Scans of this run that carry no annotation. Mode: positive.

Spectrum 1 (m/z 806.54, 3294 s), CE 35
[433.24,12%]
[497.57,15%]
[519.13,16%]
[525.39,15%]
[535.15,21%]
[551.38,22%]
[601.61,13%]
[619.65,18%]
[623.60,28%]
[662.79,14%]
[725.75,19%]
[742.49,15%]
[746.46,25%]
[747.47,100%]
[761.92,15%]
[763.02,14%]
[788.48,89%]
[789.42,35%]

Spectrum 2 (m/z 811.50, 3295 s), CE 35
[315.33,4%]
[519.40,100%]
[520.42,25%]
[533.34,70%]
[534.45,20%]
[649.52,2%]

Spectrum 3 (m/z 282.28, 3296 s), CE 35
[95.09,5%]
[109.11,5%]
[111.12,4%]
[121.07,4%]
[123.01,4%]
[128.12,4%]
[135.10,8%]
[149.12,9%]
[151.19,4%]
[163.16,9%]
[170.09,4%]
[177.16,7%]
[184.27,5%]
[191.22,5%]
[198.22,5%]
[212.23,4%]
[247.36,91%]
[265.17,100%]

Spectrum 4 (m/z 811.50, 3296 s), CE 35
[315.35,5%]
[519.37,100%]
[520.39,29%]
[533.45,63%]
[534.38,18%]

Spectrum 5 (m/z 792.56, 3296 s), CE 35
[367.35,38%]
[498.46,37%]
[519.48,71%]
[535.44,96%]
[536.45,62%]
[553.63,39%]
[613.51,100%]
[622.76,41%]
[651.59,86%]
[689.82,33%]
[711.67,64%]
[721.49,48%]
[729.54,43%]
[747.28,47%]
[757.56,42%]
[760.72,43%]
[774.25,71%]
[775.14,71%]

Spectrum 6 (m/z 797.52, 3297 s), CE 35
[519.37,100%]

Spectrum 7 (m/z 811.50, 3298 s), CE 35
[315.37,4%]
[519.42,100%]
[520.44,4%]
[533.36,58%]
[534.42,4%]

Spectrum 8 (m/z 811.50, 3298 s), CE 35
[315.28,5%]
[519.45,100%]
[520.48,41%]
[533.41,65%]
[534.40,25%]

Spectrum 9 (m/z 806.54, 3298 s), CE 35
[497.51,19%]
[518.52,14%]
[526.29,16%]
[551.48,32%]
[552.24,13%]
[609.28,43%]
[616.34,14%]
[623.54,19%]
[634.51,18%]
[644.71,13%]
[732.72,30%]
[746.48,73%]
[747.53,100%]
[757.38,16%]
[763.42,15%]
[771.25,13%]
[788.63,26%]
[789.56,23%]

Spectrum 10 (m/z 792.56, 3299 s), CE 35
[414.04,22%]
[498.08,27%]
[513.08,29%]
[535.22,44%]
[536.34,42%]
[537.19,27%]
[591.81,36%]
[613.57,65%]
[632.86,23%]
[689.41,22%]
[701.01,48%]
[703.71,22%]
[704.56,27%]
[711.71,21%]
[746.64,34%]
[747.64,68%]
[756.58,41%]
[774.54,100%]

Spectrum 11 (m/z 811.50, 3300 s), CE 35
[315.36,4%]
[519.33,100%]
[520.53,4%]
[533.40,69%]
[534.33,3%]

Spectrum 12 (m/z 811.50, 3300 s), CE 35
[315.29,5%]
[519.35,100%]
[520.46,30%]
[533.42,71%]
[534.38,20%]

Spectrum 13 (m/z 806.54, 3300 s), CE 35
[279.20,6%]
[504.25,7%]
[521.43,7%]
[527.36,11%]
[551.49,15%]
[590.40,9%]
[591.42,8%]
[608.87,23%]
[613.51,6%]
[623.66,14%]
[710.56,6%]
[743.59,9%]
[747.10,100%]
[762.65,11%]
[763.65,5%]
[787.55,14%]
[788.74,29%]
[789.65,9%]

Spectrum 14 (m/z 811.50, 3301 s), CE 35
[315.34,3%]
[519.39,100%]
[520.42,4%]
[533.38,83%]
[534.37,4%]
[649.48,2%]

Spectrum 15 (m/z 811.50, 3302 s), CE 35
[315.30,5%]
[519.39,100%]
[520.41,38%]
[533.39,85%]
[534.37,33%]
[650.53,2%]

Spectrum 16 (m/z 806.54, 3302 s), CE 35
[495.41,17%]
[497.56,15%]
[504.91,12%]
[509.61,13%]
[521.74,11%]
[533.71,14%]
[551.46,43%]
[563.49,11%]
[609.40,30%]
[623.49,22%]
[698.04,11%]
[708.11,11%]
[746.39,61%]
[747.51,100%]
[760.74,33%]
[763.74,16%]
[788.00,63%]
[788.95,35%]

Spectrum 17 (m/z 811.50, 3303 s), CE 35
[315.34,4%]
[519.37,95%]
[520.37,4%]
[533.43,100%]
[534.42,3%]
[649.60,2%]

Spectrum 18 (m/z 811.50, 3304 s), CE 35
[315.34,4%]
[519.40,96%]
[520.42,38%]
[533.31,100%]
[534.36,40%]
[649.55,3%]

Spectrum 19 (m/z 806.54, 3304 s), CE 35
[293.09,10%]
[493.32,11%]
[497.45,16%]
[498.40,13%]
[517.62,11%]
[551.31,85%]
[574.48,11%]
[616.33,10%]
[623.69,19%]
[634.83,10%]
[731.37,19%]
[742.62,21%]
[743.71,19%]
[746.49,47%]
[747.49,100%]
[787.80,12%]
[788.72,37%]
[789.64,15%]

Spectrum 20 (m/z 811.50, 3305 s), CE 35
[315.32,4%]
[519.39,81%]
[520.40,5%]
[533.42,100%]
[534.43,5%]

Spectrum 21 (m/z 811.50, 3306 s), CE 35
[315.30,4%]
[519.44,84%]
[520.44,27%]
[533.39,100%]
[534.45,34%]

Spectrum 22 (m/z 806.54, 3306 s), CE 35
[497.32,23%]
[532.80,12%]
[534.49,10%]
[551.60,31%]
[560.53,10%]
[579.59,10%]
[589.33,13%]
[616.67,14%]
[623.38,19%]
[728.43,17%]
[745.10,19%]
[746.04,31%]
[746.77,41%]
[747.48,100%]
[770.53,11%]
[787.92,23%]
[788.80,57%]
[789.79,12%]

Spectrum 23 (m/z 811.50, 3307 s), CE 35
[315.30,3%]
[519.39,74%]
[520.37,3%]
[533.43,100%]
[534.39,4%]

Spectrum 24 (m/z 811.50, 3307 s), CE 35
[315.40,4%]
[519.41,69%]
[520.41,22%]
[533.39,100%]
[534.41,30%]

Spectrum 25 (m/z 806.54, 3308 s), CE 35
[353.03,14%]
[497.27,20%]
[505.29,15%]
[532.22,18%]
[535.56,19%]
[551.49,82%]
[589.76,15%]
[609.07,15%]
[623.49,19%]
[648.45,15%]
[716.55,14%]
[730.75,16%]
[746.88,65%]
[747.59,100%]
[771.18,16%]
[787.58,53%]
[788.52,56%]
[789.23,20%]

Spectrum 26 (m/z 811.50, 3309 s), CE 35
[315.32,3%]
[519.41,73%]
[520.51,3%]
[533.35,100%]
[534.44,6%]
[649.65,2%]

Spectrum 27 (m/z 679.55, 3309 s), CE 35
[367.30,32%]
[417.25,8%]
[423.46,26%]
[475.68,9%]
[533.05,9%]
[547.58,12%]
[548.65,9%]
[563.59,14%]
[575.16,9%]
[593.20,14%]
[605.53,11%]
[619.31,30%]
[623.36,22%]
[633.78,16%]
[645.59,8%]
[647.36,15%]
[660.79,28%]
[661.46,100%]

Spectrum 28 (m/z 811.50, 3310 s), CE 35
[315.23,3%]
[519.41,63%]
[520.36,28%]
[533.46,100%]
[534.42,42%]

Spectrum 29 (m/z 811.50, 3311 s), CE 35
[315.37,3%]
[519.44,68%]
[520.40,3%]
[533.34,100%]
[534.46,5%]

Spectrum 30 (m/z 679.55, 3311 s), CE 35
[365.38,10%]
[367.28,36%]
[422.88,16%]
[423.49,25%]
[549.33,12%]
[567.36,16%]
[591.22,11%]
[593.31,15%]
[605.47,23%]
[618.77,14%]
[619.68,16%]
[621.55,20%]
[623.35,28%]
[633.63,27%]
[635.47,10%]
[643.59,10%]
[660.72,14%]
[661.56,100%]

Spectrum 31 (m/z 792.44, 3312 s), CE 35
[317.51,7%]
[460.27,8%]
[497.49,45%]
[498.44,15%]
[535.42,100%]
[536.54,35%]
[550.29,5%]
[551.69,6%]
[617.25,5%]
[686.55,7%]
[717.62,9%]
[728.79,6%]
[729.57,6%]
[731.89,12%]
[747.70,18%]
[749.39,10%]
[773.65,16%]
[774.60,13%]

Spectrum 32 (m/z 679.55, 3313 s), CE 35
[367.39,24%]
[377.04,7%]
[383.39,6%]
[422.65,8%]
[423.35,34%]
[449.08,7%]
[451.33,7%]
[505.58,7%]
[535.55,13%]
[567.40,12%]
[591.27,12%]
[601.18,7%]
[605.47,14%]
[619.51,12%]
[623.31,32%]
[632.79,9%]
[635.14,7%]
[661.37,100%]

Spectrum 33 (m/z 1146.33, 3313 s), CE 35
[429.29,93%]
[573.62,48%]
[729.39,52%]
[791.00,46%]
[835.36,38%]
[852.83,58%]
[867.65,72%]
[890.39,64%]
[947.93,45%]
[954.18,100%]
[991.24,44%]
[997.14,38%]
[1018.52,62%]
[1060.59,49%]
[1088.68,37%]
[1104.14,42%]
[1111.16,50%]
[1128.43,48%]

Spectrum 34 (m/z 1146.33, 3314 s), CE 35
[355.06,39%]
[428.72,56%]
[429.89,41%]
[684.93,39%]
[785.08,34%]
[850.06,39%]
[852.85,28%]
[863.77,33%]
[947.47,29%]
[979.84,26%]
[1004.51,39%]
[1044.23,26%]
[1062.09,36%]
[1111.17,100%]
[1111.84,26%]
[1112.82,25%]
[1129.87,58%]
[1130.93,25%]

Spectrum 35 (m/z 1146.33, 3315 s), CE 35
[371.02,50%]
[429.12,83%]
[610.76,56%]
[746.68,49%]
[785.13,100%]
[798.50,75%]
[800.91,86%]
[811.86,53%]
[822.43,91%]
[864.36,56%]
[898.54,65%]
[946.84,73%]
[957.92,72%]
[962.95,62%]
[1014.99,64%]
[1056.98,77%]
[1100.78,63%]
[1129.60,49%]

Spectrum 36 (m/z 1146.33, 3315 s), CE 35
[445.08,49%]
[517.18,63%]
[613.20,44%]
[650.67,58%]
[672.60,62%]
[814.16,43%]
[817.65,45%]
[827.60,51%]
[855.80,49%]
[929.73,75%]
[1001.06,48%]
[1059.64,44%]
[1087.97,49%]
[1111.21,61%]
[1111.87,44%]
[1112.51,80%]
[1115.54,59%]
[1129.70,100%]

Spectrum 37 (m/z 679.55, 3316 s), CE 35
[349.05,12%]
[367.31,31%]
[422.82,15%]
[423.44,31%]
[447.61,10%]
[488.57,15%]
[517.41,10%]
[535.05,11%]
[537.72,9%]
[567.31,10%]
[605.21,26%]
[605.94,10%]
[619.43,33%]
[623.22,30%]
[631.63,10%]
[652.77,9%]
[661.24,100%]
[662.28,22%]

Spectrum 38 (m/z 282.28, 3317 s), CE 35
[94.99,3%]
[97.09,3%]
[109.07,3%]
[135.07,4%]
[136.10,4%]
[149.18,4%]
[150.14,5%]
[163.21,3%]
[164.17,5%]
[178.18,4%]
[185.31,3%]
[192.24,3%]
[199.32,3%]
[213.26,3%]
[227.32,4%]
[248.27,89%]
[266.19,100%]
[267.09,3%]

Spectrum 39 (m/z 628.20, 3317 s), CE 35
[207.11,18%]
[223.09,32%]
[225.15,6%]
[267.16,10%]
[349.26,34%]
[350.33,7%]
[355.03,48%]
[371.08,100%]
[415.34,9%]
[429.15,9%]
[444.96,43%]
[567.37,6%]
[569.61,6%]
[582.99,5%]
[592.23,10%]
[592.86,39%]
[609.38,28%]
[610.32,19%]

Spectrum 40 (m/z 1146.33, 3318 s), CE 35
[429.93,39%]
[470.53,41%]
[624.79,52%]
[626.62,70%]
[699.61,60%]
[805.94,44%]
[816.03,68%]
[878.62,72%]
[879.51,54%]
[935.02,49%]
[1005.45,39%]
[1042.75,43%]
[1079.74,39%]
[1083.67,77%]
[1087.14,53%]
[1088.62,63%]
[1110.72,100%]
[1111.44,60%]

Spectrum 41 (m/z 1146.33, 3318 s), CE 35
[429.09,84%]
[431.01,24%]
[445.09,43%]
[537.70,22%]
[551.47,22%]
[619.57,27%]
[637.35,51%]
[683.84,32%]
[686.76,28%]
[785.56,27%]
[845.65,60%]
[867.88,33%]
[892.18,29%]
[1087.92,30%]
[1111.27,97%]
[1112.20,94%]
[1112.93,38%]
[1129.78,100%]

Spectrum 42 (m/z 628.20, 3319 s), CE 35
[191.12,5%]
[207.11,14%]
[223.17,28%]
[267.20,12%]
[349.33,25%]
[350.41,7%]
[355.12,53%]
[371.02,100%]
[388.37,5%]
[429.19,8%]
[445.10,37%]
[553.30,6%]
[567.58,5%]
[581.49,6%]
[583.48,5%]
[592.61,31%]
[609.77,22%]
[610.58,17%]

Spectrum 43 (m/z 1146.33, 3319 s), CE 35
[577.79,23%]
[653.76,25%]
[773.91,26%]
[785.92,30%]
[799.96,52%]
[807.79,41%]
[845.54,34%]
[851.84,30%]
[879.49,31%]
[943.49,37%]
[959.90,25%]
[966.85,24%]
[1020.93,30%]
[1110.92,65%]
[1112.08,85%]
[1117.87,29%]
[1119.00,24%]
[1129.62,100%]

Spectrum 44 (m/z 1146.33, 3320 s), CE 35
[430.19,26%]
[654.64,37%]
[735.73,53%]
[751.79,37%]
[763.31,57%]
[809.51,31%]
[817.87,32%]
[851.75,51%]
[867.94,100%]
[870.67,32%]
[873.06,45%]
[885.23,35%]
[904.72,33%]
[1016.28,43%]
[1031.20,33%]
[1080.88,29%]
[1111.22,66%]
[1129.89,37%]

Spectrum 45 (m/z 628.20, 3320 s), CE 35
[223.12,35%]
[266.97,24%]
[349.24,36%]
[350.38,38%]
[355.10,32%]
[356.14,38%]
[371.03,80%]
[372.13,85%]
[445.25,33%]
[446.01,33%]
[499.29,26%]
[516.48,29%]
[541.45,32%]
[571.59,59%]
[583.48,51%]
[593.76,79%]
[610.82,100%]
[611.60,100%]

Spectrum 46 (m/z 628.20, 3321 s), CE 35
[191.09,5%]
[207.14,15%]
[209.16,2%]
[223.09,35%]
[224.97,3%]
[240.74,6%]
[267.16,4%]
[281.22,2%]
[297.10,4%]
[355.17,30%]
[371.07,100%]
[388.78,3%]
[429.06,3%]
[445.00,37%]
[591.56,2%]
[592.75,35%]
[609.57,5%]
[610.35,6%]

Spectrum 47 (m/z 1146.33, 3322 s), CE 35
[356.04,13%]
[529.18,12%]
[555.39,15%]
[715.72,11%]
[736.68,12%]
[789.70,19%]
[804.47,11%]
[854.73,13%]
[894.65,15%]
[961.92,15%]
[973.92,19%]
[1073.83,34%]
[1087.60,19%]
[1089.61,15%]
[1111.59,100%]
[1112.76,20%]
[1129.89,14%]
[1130.71,26%]

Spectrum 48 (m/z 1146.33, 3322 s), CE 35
[354.89,44%]
[371.26,18%]
[429.29,23%]
[706.89,35%]
[774.51,21%]
[775.60,17%]
[781.58,29%]
[807.10,23%]
[820.74,29%]
[889.64,36%]
[907.48,27%]
[941.36,25%]
[964.56,30%]
[1031.95,37%]
[1058.71,29%]
[1110.67,77%]
[1111.60,100%]
[1130.11,54%]

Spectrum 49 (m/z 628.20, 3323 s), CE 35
[317.45,13%]
[349.14,23%]
[355.11,25%]
[356.21,31%]
[370.93,45%]
[371.97,48%]
[429.95,17%]
[445.56,21%]
[446.30,17%]
[541.47,20%]
[569.56,19%]
[571.53,20%]
[583.47,27%]
[584.76,14%]
[593.65,45%]
[597.45,24%]
[610.25,15%]
[611.37,100%]

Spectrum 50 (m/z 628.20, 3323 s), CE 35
[191.05,3%]
[207.17,15%]
[223.02,35%]
[224.98,4%]
[240.81,5%]
[267.06,6%]
[281.27,3%]
[297.01,4%]
[355.12,33%]
[371.02,100%]
[388.67,5%]
[429.03,4%]
[445.04,41%]
[592.23,9%]
[592.87,31%]
[609.62,8%]
[610.46,6%]
[611.54,3%]

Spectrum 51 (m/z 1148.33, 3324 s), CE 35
[355.03,35%]
[356.17,14%]
[357.36,15%]
[428.93,27%]
[569.71,34%]
[613.13,17%]
[777.46,39%]
[891.70,16%]
[900.09,15%]
[947.90,12%]
[952.80,15%]
[1017.88,14%]
[1073.66,19%]
[1094.53,12%]
[1102.03,14%]
[1110.69,43%]
[1111.60,100%]
[1129.94,34%]

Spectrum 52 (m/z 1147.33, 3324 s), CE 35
[341.35,26%]
[365.57,18%]
[429.09,27%]
[429.99,19%]
[581.28,15%]
[593.41,16%]
[673.66,16%]
[676.64,18%]
[739.75,30%]
[848.73,23%]
[865.73,35%]
[928.50,14%]
[1072.17,14%]
[1083.20,15%]
[1109.98,52%]
[1110.79,100%]
[1111.80,38%]
[1147.20,18%]

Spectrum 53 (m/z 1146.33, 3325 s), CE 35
[437.37,53%]
[470.60,41%]
[533.21,37%]
[621.43,46%]
[649.80,50%]
[780.22,50%]
[820.62,40%]
[873.76,56%]
[889.51,41%]
[909.95,38%]
[928.63,48%]
[935.75,44%]
[972.00,56%]
[975.78,54%]
[1085.23,36%]
[1102.15,62%]
[1128.08,100%]
[1146.15,60%]

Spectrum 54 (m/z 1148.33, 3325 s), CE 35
[439.26,37%]
[501.33,30%]
[519.24,30%]
[555.43,84%]
[881.71,36%]
[886.62,30%]
[904.81,71%]
[935.89,38%]
[945.45,33%]
[973.72,30%]
[1032.21,30%]
[1038.50,30%]
[1062.51,63%]
[1104.89,37%]
[1111.97,100%]
[1112.85,75%]
[1126.12,45%]
[1131.18,38%]

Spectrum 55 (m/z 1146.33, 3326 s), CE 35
[325.13,9%]
[341.08,21%]
[355.10,50%]
[356.16,11%]
[370.95,12%]
[429.02,100%]
[430.05,20%]
[444.92,18%]
[445.99,5%]
[502.92,31%]
[504.03,13%]
[576.64,10%]
[872.59,4%]
[888.55,4%]
[1094.61,6%]
[1110.33,76%]
[1111.06,20%]
[1111.68,23%]

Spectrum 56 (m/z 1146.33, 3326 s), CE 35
[428.35,26%]
[430.26,47%]
[627.54,31%]
[715.49,23%]
[761.07,27%]
[772.72,29%]
[799.94,26%]
[811.86,60%]
[855.93,40%]
[870.88,25%]
[875.32,26%]
[1047.08,24%]
[1082.02,31%]
[1085.61,28%]
[1111.53,100%]
[1112.23,36%]
[1129.42,25%]
[1130.47,33%]

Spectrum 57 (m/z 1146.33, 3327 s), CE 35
[381.96,46%]
[428.91,51%]
[609.08,46%]
[703.16,55%]
[704.50,54%]
[771.60,53%]
[784.15,48%]
[837.49,51%]
[866.40,67%]
[919.03,76%]
[1057.91,69%]
[1087.95,83%]
[1100.06,64%]
[1110.01,80%]
[1110.74,73%]
[1113.35,61%]
[1127.96,100%]
[1145.96,53%]

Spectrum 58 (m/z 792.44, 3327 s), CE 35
[497.47,54%]
[498.51,31%]
[535.42,100%]
[536.46,38%]
[612.61,10%]
[613.67,11%]
[619.59,9%]
[643.63,10%]
[676.31,15%]
[689.38,9%]
[705.36,10%]
[730.60,9%]
[732.78,11%]
[733.78,16%]
[764.38,10%]
[773.14,12%]
[774.56,46%]
[775.32,16%]

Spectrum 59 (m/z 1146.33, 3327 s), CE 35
[375.66,50%]
[403.27,34%]
[436.76,37%]
[751.46,37%]
[842.04,100%]
[843.34,77%]
[851.78,56%]
[892.77,40%]
[920.92,44%]
[954.48,34%]
[988.74,26%]
[1043.56,37%]
[1045.41,43%]
[1061.04,27%]
[1112.75,43%]
[1113.83,42%]
[1131.54,89%]
[1132.57,48%]

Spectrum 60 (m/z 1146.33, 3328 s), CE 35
[325.04,9%]
[341.07,22%]
[342.07,5%]
[355.13,53%]
[356.27,8%]
[371.02,14%]
[429.04,100%]
[430.11,23%]
[445.04,20%]
[446.12,5%]
[502.95,35%]
[504.07,8%]
[518.90,7%]
[576.77,10%]
[650.70,8%]
[1109.46,9%]
[1110.49,87%]
[1111.45,32%]

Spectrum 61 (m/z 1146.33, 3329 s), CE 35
[356.16,29%]
[430.19,56%]
[649.36,45%]
[699.70,33%]
[739.67,84%]
[740.64,37%]
[803.11,32%]
[859.83,31%]
[865.86,54%]
[936.58,40%]
[983.26,31%]
[1025.93,31%]
[1058.71,31%]
[1104.92,29%]
[1111.07,100%]
[1111.92,42%]
[1129.52,76%]
[1134.01,35%]

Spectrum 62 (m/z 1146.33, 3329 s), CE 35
[649.53,87%]
[705.60,49%]
[725.04,62%]
[749.31,63%]
[755.50,55%]
[806.50,58%]
[849.80,46%]
[868.16,54%]
[873.51,67%]
[875.75,44%]
[940.51,72%]
[1029.27,44%]
[1069.95,63%]
[1071.26,49%]
[1073.52,68%]
[1083.05,86%]
[1106.27,88%]
[1128.12,100%]

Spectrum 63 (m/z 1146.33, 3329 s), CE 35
[558.54,17%]
[722.15,26%]
[774.69,28%]
[780.84,28%]
[857.71,21%]
[871.73,25%]
[893.94,18%]
[919.83,41%]
[926.24,17%]
[931.46,27%]
[943.58,25%]
[1032.98,18%]
[1060.12,25%]
[1061.07,30%]
[1091.26,27%]
[1101.93,24%]
[1130.96,18%]
[1131.78,100%]

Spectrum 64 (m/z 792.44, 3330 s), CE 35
[497.56,25%]
[521.50,15%]
[523.00,16%]
[534.72,13%]
[535.47,100%]
[536.42,33%]
[560.39,14%]
[561.54,11%]
[613.39,35%]
[619.86,13%]
[651.54,14%]
[689.33,14%]
[701.53,15%]
[733.67,22%]
[747.46,14%]
[770.57,11%]
[773.54,19%]
[774.57,21%]

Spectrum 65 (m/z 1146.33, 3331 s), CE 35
[325.12,12%]
[341.06,22%]
[342.16,4%]
[355.11,58%]
[356.18,10%]
[370.99,15%]
[429.03,100%]
[430.11,24%]
[444.97,18%]
[502.87,34%]
[504.06,7%]
[518.91,6%]
[576.67,8%]
[650.67,6%]
[1094.09,5%]
[1109.59,6%]
[1110.48,98%]
[1111.55,38%]

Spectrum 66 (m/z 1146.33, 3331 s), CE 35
[342.11,28%]
[428.95,47%]
[439.57,27%]
[539.53,20%]
[720.56,35%]
[813.79,22%]
[838.21,21%]
[859.90,17%]
[869.51,28%]
[912.38,18%]
[945.70,52%]
[1007.84,17%]
[1022.58,18%]
[1062.78,23%]
[1103.23,23%]
[1111.08,32%]
[1111.71,100%]
[1112.41,24%]

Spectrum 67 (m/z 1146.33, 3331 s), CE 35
[414.72,23%]
[429.08,35%]
[439.32,22%]
[718.26,23%]
[719.61,24%]
[735.85,17%]
[741.66,16%]
[792.51,29%]
[946.69,20%]
[957.52,22%]
[1012.88,25%]
[1039.93,30%]
[1045.60,27%]
[1069.63,18%]
[1085.92,14%]
[1099.43,20%]
[1109.66,24%]
[1110.51,100%]

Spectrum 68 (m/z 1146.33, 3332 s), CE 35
[405.33,37%]
[558.54,48%]
[685.45,70%]
[774.68,31%]
[819.73,72%]
[850.74,68%]
[900.36,49%]
[910.65,35%]
[939.51,36%]
[983.74,46%]
[984.92,35%]
[1018.67,38%]
[1039.50,50%]
[1045.71,66%]
[1061.76,75%]
[1123.73,100%]
[1129.86,62%]
[1130.73,58%]

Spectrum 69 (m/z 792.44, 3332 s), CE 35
[367.39,23%]
[495.76,18%]
[497.40,65%]
[498.50,56%]
[507.32,23%]
[513.20,16%]
[535.34,100%]
[536.49,55%]
[548.78,20%]
[630.73,16%]
[663.33,19%]
[732.87,21%]
[733.55,17%]
[744.37,23%]
[748.55,19%]
[749.30,33%]
[773.64,60%]
[774.53,44%]

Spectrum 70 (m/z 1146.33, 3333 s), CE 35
[325.11,11%]
[341.12,22%]
[355.11,58%]
[356.21,11%]
[370.94,16%]
[429.03,100%]
[430.18,22%]
[444.92,18%]
[502.88,34%]
[503.93,11%]
[518.79,5%]
[576.50,5%]
[577.37,4%]
[650.47,6%]
[651.47,5%]
[1109.76,8%]
[1110.61,99%]
[1111.67,24%]

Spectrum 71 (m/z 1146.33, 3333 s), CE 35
[341.19,37%]
[429.23,35%]
[507.42,28%]
[518.95,59%]
[540.54,27%]
[774.90,30%]
[828.89,38%]
[931.73,44%]
[990.91,77%]
[1045.50,41%]
[1057.39,46%]
[1087.48,100%]
[1111.62,62%]
[1112.25,59%]
[1113.46,48%]
[1115.43,29%]
[1129.61,46%]
[1131.25,35%]

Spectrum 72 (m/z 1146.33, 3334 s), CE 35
[409.29,52%]
[543.79,53%]
[576.78,60%]
[579.27,98%]
[650.87,47%]
[667.83,100%]
[757.85,41%]
[806.42,46%]
[864.66,63%]
[875.90,51%]
[914.05,70%]
[930.05,44%]
[965.88,73%]
[971.75,70%]
[1069.67,55%]
[1102.19,73%]
[1109.68,54%]
[1110.54,89%]

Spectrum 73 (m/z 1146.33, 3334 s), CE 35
[365.24,41%]
[638.38,30%]
[785.65,58%]
[798.90,54%]
[844.56,55%]
[863.92,33%]
[899.09,45%]
[921.02,47%]
[921.67,54%]
[924.38,46%]
[992.18,47%]
[1000.47,30%]
[1020.17,45%]
[1021.55,32%]
[1028.68,37%]
[1054.67,100%]
[1084.46,64%]
[1131.86,32%]

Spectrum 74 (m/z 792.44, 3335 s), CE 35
[371.38,13%]
[497.33,53%]
[535.48,100%]
[536.31,18%]
[633.45,13%]
[643.69,16%]
[661.70,14%]
[674.46,13%]
[700.37,15%]
[717.74,27%]
[718.53,13%]
[729.42,21%]
[730.26,13%]
[731.55,52%]
[732.63,23%]
[747.55,40%]
[773.63,30%]
[774.45,35%]

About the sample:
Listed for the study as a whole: Medicago truncatula, blank sample
Mass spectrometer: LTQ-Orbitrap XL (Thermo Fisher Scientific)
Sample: cultivar: Jemalong A17; organism: Medicago truncatula; treatment: 15N-labeled; tissue: shoot
Title: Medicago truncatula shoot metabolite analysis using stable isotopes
